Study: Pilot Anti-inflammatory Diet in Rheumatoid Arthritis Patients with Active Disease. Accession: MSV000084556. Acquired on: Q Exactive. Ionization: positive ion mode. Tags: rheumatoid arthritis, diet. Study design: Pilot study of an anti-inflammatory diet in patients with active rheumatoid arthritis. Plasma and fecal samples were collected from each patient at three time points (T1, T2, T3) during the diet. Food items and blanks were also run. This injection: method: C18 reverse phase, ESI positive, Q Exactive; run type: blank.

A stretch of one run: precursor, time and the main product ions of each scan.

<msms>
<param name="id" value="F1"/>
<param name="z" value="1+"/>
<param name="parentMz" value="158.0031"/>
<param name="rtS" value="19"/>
<peakList>
  <p mz="78.998" intensity="80"/>
  <p mz="84.960" intensity="81"/>
  <p mz="97.008" intensity="277"/>
  <p mz="106.992" intensity="449"/>
  <p mz="125.003" intensity="999"/>
</peakList>
</msms>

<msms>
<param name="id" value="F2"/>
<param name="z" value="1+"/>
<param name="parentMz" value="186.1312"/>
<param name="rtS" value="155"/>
<peakList>
  <p mz="55.935" intensity="59"/>
  <p mz="61.011" intensity="253"/>
  <p mz="62.990" intensity="60"/>
  <p mz="75.027" intensity="136"/>
  <p mz="77.006" intensity="100"/>
  <p mz="79.022" intensity="369"/>
  <p mz="84.960" intensity="84"/>
  <p mz="93.037" intensity="382"/>
  <p mz="95.016" intensity="213"/>
  <p mz="107.052" intensity="97"/>
  <p mz="109.065" intensity="43"/>
  <p mz="123.945" intensity="52"/>
  <p mz="128.951" intensity="62"/>
  <p mz="145.104" intensity="209"/>
  <p mz="163.115" intensity="999"/>
  <p mz="163.940" intensity="75"/>
  <p mz="181.126" intensity="60"/>
  <p mz="181.951" intensity="75"/>
</peakList>
</msms>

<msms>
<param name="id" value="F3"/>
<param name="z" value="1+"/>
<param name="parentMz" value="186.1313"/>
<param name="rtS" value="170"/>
<peakList>
  <p mz="61.011" intensity="289"/>
  <p mz="62.990" intensity="74"/>
  <p mz="75.027" intensity="208"/>
  <p mz="77.006" intensity="86"/>
  <p mz="79.022" intensity="359"/>
  <p mz="93.037" intensity="401"/>
  <p mz="95.016" intensity="237"/>
  <p mz="107.053" intensity="103"/>
  <p mz="121.068" intensity="56"/>
  <p mz="127.094" intensity="49"/>
  <p mz="145.104" intensity="224"/>
  <p mz="163.115" intensity="999"/>
  <p mz="163.941" intensity="42"/>
  <p mz="181.125" intensity="50"/>
  <p mz="186.130" intensity="61"/>
</peakList>
</msms>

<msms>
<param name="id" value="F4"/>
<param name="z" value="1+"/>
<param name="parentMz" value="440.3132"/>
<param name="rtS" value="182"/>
<peakList>
  <p mz="142.121" intensity="25"/>
  <p mz="157.014" intensity="28"/>
  <p mz="169.064" intensity="33"/>
  <p mz="196.134" intensity="149"/>
  <p mz="214.144" intensity="149"/>
  <p mz="227.175" intensity="548"/>
  <p mz="267.292" intensity="26"/>
  <p mz="373.833" intensity="32"/>
  <p mz="440.312" intensity="999"/>
</peakList>
</msms>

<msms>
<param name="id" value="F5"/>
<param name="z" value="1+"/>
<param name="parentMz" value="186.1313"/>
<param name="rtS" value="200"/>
<peakList>
  <p mz="61.011" intensity="314"/>
  <p mz="62.990" intensity="66"/>
  <p mz="75.027" intensity="195"/>
  <p mz="77.006" intensity="80"/>
  <p mz="79.022" intensity="353"/>
  <p mz="81.001" intensity="50"/>
  <p mz="93.037" intensity="391"/>
  <p mz="95.016" intensity="208"/>
  <p mz="107.053" intensity="106"/>
  <p mz="121.068" intensity="47"/>
  <p mz="127.094" intensity="44"/>
  <p mz="145.104" intensity="233"/>
  <p mz="163.115" intensity="999"/>
  <p mz="181.125" intensity="48"/>
</peakList>
</msms>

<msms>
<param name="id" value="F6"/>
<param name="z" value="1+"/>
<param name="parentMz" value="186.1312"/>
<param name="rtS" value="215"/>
<peakList>
  <p mz="61.011" intensity="275"/>
  <p mz="62.990" intensity="72"/>
  <p mz="75.027" intensity="176"/>
  <p mz="77.006" intensity="82"/>
  <p mz="79.022" intensity="377"/>
  <p mz="81.001" intensity="41"/>
  <p mz="93.037" intensity="411"/>
  <p mz="95.016" intensity="209"/>
  <p mz="107.053" intensity="112"/>
  <p mz="121.068" intensity="45"/>
  <p mz="127.094" intensity="42"/>
  <p mz="145.104" intensity="227"/>
  <p mz="163.115" intensity="999"/>
  <p mz="181.125" intensity="51"/>
  <p mz="186.131" intensity="42"/>
</peakList>
</msms>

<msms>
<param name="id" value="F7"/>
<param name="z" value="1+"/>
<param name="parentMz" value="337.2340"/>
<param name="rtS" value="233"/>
<peakList>
  <p mz="93.116" intensity="68"/>
  <p mz="101.994" intensity="59"/>
  <p mz="211.260" intensity="62"/>
  <p mz="337.235" intensity="999"/>
</peakList>
</msms>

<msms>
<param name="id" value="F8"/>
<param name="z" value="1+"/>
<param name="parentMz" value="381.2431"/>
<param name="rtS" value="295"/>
<peakList>
  <p mz="62.998" intensity="58"/>
  <p mz="129.048" intensity="89"/>
  <p mz="145.043" intensity="85"/>
  <p mz="184.031" intensity="69"/>
  <p mz="192.971" intensity="71"/>
  <p mz="208.080" intensity="73"/>
  <p mz="248.971" intensity="76"/>
  <p mz="315.738" intensity="79"/>
  <p mz="381.244" intensity="999"/>
</peakList>
</msms>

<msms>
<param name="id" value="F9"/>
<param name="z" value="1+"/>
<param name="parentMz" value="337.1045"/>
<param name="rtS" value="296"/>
<peakList>
  <p mz="114.850" intensity="53"/>
  <p mz="218.026" intensity="57"/>
  <p mz="337.106" intensity="999"/>
</peakList>
</msms>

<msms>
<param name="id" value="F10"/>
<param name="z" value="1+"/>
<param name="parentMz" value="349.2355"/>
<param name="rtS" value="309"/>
<peakList>
  <p mz="57.071" intensity="196"/>
  <p mz="73.071" intensity="56"/>
  <p mz="85.102" intensity="129"/>
  <p mz="149.023" intensity="208"/>
  <p mz="157.132" intensity="70"/>
  <p mz="193.961" intensity="63"/>
  <p mz="201.034" intensity="70"/>
  <p mz="274.110" intensity="63"/>
  <p mz="349.235" intensity="999"/>
</peakList>
</msms>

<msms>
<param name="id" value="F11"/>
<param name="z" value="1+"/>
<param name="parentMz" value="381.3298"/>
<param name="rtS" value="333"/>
<peakList>
  <p mz="81.085" intensity="53"/>
  <p mz="86.994" intensity="47"/>
  <p mz="129.048" intensity="154"/>
  <p mz="145.043" intensity="158"/>
  <p mz="331.159" intensity="52"/>
  <p mz="363.321" intensity="96"/>
  <p mz="365.299" intensity="82"/>
  <p mz="381.330" intensity="999"/>
</peakList>
</msms>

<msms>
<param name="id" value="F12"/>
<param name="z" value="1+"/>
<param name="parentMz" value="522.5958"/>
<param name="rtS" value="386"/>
<peakList>
  <p mz="69.071" intensity="71"/>
  <p mz="71.086" intensity="82"/>
  <p mz="83.086" intensity="80"/>
  <p mz="95.086" intensity="86"/>
  <p mz="109.102" intensity="118"/>
  <p mz="123.081" intensity="72"/>
  <p mz="123.116" intensity="77"/>
  <p mz="140.107" intensity="124"/>
  <p mz="141.156" intensity="70"/>
  <p mz="219.975" intensity="58"/>
  <p mz="238.144" intensity="63"/>
  <p mz="337.907" intensity="67"/>
  <p mz="447.325" intensity="158"/>
  <p mz="463.044" intensity="67"/>
  <p mz="481.247" intensity="99"/>
  <p mz="522.598" intensity="999"/>
</peakList>
</msms>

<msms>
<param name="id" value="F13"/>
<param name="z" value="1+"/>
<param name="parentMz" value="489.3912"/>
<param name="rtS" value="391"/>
<peakList>
  <p mz="50.951" intensity="53"/>
  <p mz="55.055" intensity="70"/>
  <p mz="57.070" intensity="64"/>
  <p mz="83.086" intensity="90"/>
  <p mz="91.920" intensity="75"/>
  <p mz="95.086" intensity="63"/>
  <p mz="97.101" intensity="64"/>
  <p mz="109.101" intensity="155"/>
  <p mz="123.080" intensity="91"/>
  <p mz="187.242" intensity="87"/>
  <p mz="431.346" intensity="204"/>
  <p mz="489.391" intensity="999"/>
</peakList>
</msms>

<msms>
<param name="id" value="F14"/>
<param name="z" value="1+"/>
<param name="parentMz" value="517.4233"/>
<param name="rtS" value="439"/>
<peakList>
  <p mz="57.071" intensity="60"/>
  <p mz="67.055" intensity="41"/>
  <p mz="69.070" intensity="105"/>
  <p mz="71.086" intensity="51"/>
  <p mz="79.899" intensity="43"/>
  <p mz="81.070" intensity="72"/>
  <p mz="83.086" intensity="86"/>
  <p mz="85.102" intensity="49"/>
  <p mz="95.086" intensity="124"/>
  <p mz="97.102" intensity="87"/>
  <p mz="107.085" intensity="46"/>
  <p mz="109.101" intensity="135"/>
  <p mz="121.101" intensity="75"/>
  <p mz="123.081" intensity="125"/>
  <p mz="123.117" intensity="142"/>
  <p mz="142.891" intensity="41"/>
  <p mz="152.929" intensity="45"/>
  <p mz="295.982" intensity="50"/>
  <p mz="517.417" intensity="999"/>
</peakList>
</msms>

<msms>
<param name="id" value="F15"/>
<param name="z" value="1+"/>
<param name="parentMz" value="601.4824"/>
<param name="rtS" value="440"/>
<peakList>
  <p mz="69.070" intensity="466"/>
  <p mz="83.086" intensity="323"/>
  <p mz="95.086" intensity="999"/>
  <p mz="97.102" intensity="316"/>
  <p mz="104.050" intensity="260"/>
  <p mz="104.087" intensity="298"/>
  <p mz="109.102" intensity="644"/>
  <p mz="123.081" intensity="336"/>
  <p mz="123.117" intensity="606"/>
  <p mz="137.096" intensity="400"/>
  <p mz="151.148" intensity="356"/>
  <p mz="208.196" intensity="316"/>
  <p mz="228.286" intensity="280"/>
  <p mz="542.175" intensity="335"/>
</peakList>
</msms>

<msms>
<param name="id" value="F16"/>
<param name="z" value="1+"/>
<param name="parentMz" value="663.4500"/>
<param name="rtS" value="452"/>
<peakList>
  <p mz="57.071" intensity="194"/>
  <p mz="81.070" intensity="45"/>
  <p mz="83.086" intensity="56"/>
  <p mz="95.086" intensity="48"/>
  <p mz="109.101" intensity="126"/>
  <p mz="123.081" intensity="49"/>
  <p mz="123.117" intensity="81"/>
  <p mz="253.948" intensity="44"/>
  <p mz="327.077" intensity="299"/>
  <p mz="383.141" intensity="507"/>
  <p mz="427.732" intensity="54"/>
  <p mz="439.203" intensity="641"/>
  <p mz="495.266" intensity="999"/>
  <p mz="497.995" intensity="52"/>
  <p mz="551.327" intensity="363"/>
  <p mz="576.579" intensity="42"/>
  <p mz="607.392" intensity="224"/>
</peakList>
</msms>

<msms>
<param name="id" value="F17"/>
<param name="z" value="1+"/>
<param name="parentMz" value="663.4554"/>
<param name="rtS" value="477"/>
<peakList>
  <p mz="57.071" intensity="237"/>
  <p mz="109.102" intensity="49"/>
  <p mz="327.078" intensity="228"/>
  <p mz="383.141" intensity="461"/>
  <p mz="439.203" intensity="678"/>
  <p mz="495.266" intensity="999"/>
  <p mz="551.329" intensity="299"/>
  <p mz="607.389" intensity="150"/>
</peakList>
</msms>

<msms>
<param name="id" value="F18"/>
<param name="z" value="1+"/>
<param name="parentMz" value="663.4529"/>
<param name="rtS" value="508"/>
<peakList>
  <p mz="57.071" intensity="209"/>
  <p mz="327.078" intensity="270"/>
  <p mz="383.141" intensity="443"/>
  <p mz="439.203" intensity="676"/>
  <p mz="495.266" intensity="999"/>
  <p mz="551.328" intensity="492"/>
  <p mz="607.390" intensity="259"/>
</peakList>
</msms>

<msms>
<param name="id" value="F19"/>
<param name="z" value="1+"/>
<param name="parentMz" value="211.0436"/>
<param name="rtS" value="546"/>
<peakList>
  <p mz="56.924" intensity="60"/>
  <p mz="84.050" intensity="64"/>
  <p mz="150.066" intensity="93"/>
  <p mz="151.011" intensity="66"/>
  <p mz="152.007" intensity="999"/>
  <p mz="168.077" intensity="274"/>
  <p mz="169.079" intensity="165"/>
  <p mz="170.030" intensity="262"/>
  <p mz="194.018" intensity="75"/>
</peakList>
</msms>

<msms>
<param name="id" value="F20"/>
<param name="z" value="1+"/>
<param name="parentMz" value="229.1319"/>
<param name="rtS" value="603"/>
<peakList>
  <p mz="147.067" intensity="143"/>
  <p mz="147.079" intensity="130"/>
  <p mz="187.098" intensity="266"/>
  <p mz="188.106" intensity="999"/>
</peakList>
</msms>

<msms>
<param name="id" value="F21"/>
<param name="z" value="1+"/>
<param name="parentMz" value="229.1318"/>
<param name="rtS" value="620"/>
<peakList>
  <p mz="147.067" intensity="47"/>
  <p mz="147.079" intensity="126"/>
  <p mz="187.098" intensity="297"/>
  <p mz="188.106" intensity="999"/>
</peakList>
</msms>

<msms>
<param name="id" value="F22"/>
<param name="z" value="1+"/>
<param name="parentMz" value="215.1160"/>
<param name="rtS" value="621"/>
<peakList>
  <p mz="92.037" intensity="73"/>
  <p mz="97.125" intensity="62"/>
  <p mz="98.103" intensity="65"/>
  <p mz="117.124" intensity="61"/>
  <p mz="133.063" intensity="118"/>
  <p mz="173.082" intensity="448"/>
  <p mz="174.090" intensity="999"/>
  <p mz="192.100" intensity="67"/>
  <p mz="215.115" intensity="69"/>
</peakList>
</msms>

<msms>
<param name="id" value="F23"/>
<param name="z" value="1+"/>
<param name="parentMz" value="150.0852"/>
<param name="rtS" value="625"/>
<peakList>
  <p mz="67.030" intensity="999"/>
  <p mz="68.027" intensity="151"/>
  <p mz="68.033" intensity="614"/>
</peakList>
</msms>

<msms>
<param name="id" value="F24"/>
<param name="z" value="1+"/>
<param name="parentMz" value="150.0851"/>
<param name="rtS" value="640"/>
<peakList>
  <p mz="67.030" intensity="999"/>
  <p mz="68.027" intensity="137"/>
  <p mz="68.033" intensity="627"/>
</peakList>
</msms>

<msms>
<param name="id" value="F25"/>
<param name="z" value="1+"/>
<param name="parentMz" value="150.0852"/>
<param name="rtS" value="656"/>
<peakList>
  <p mz="67.030" intensity="999"/>
  <p mz="68.027" intensity="147"/>
  <p mz="68.033" intensity="643"/>
</peakList>
</msms>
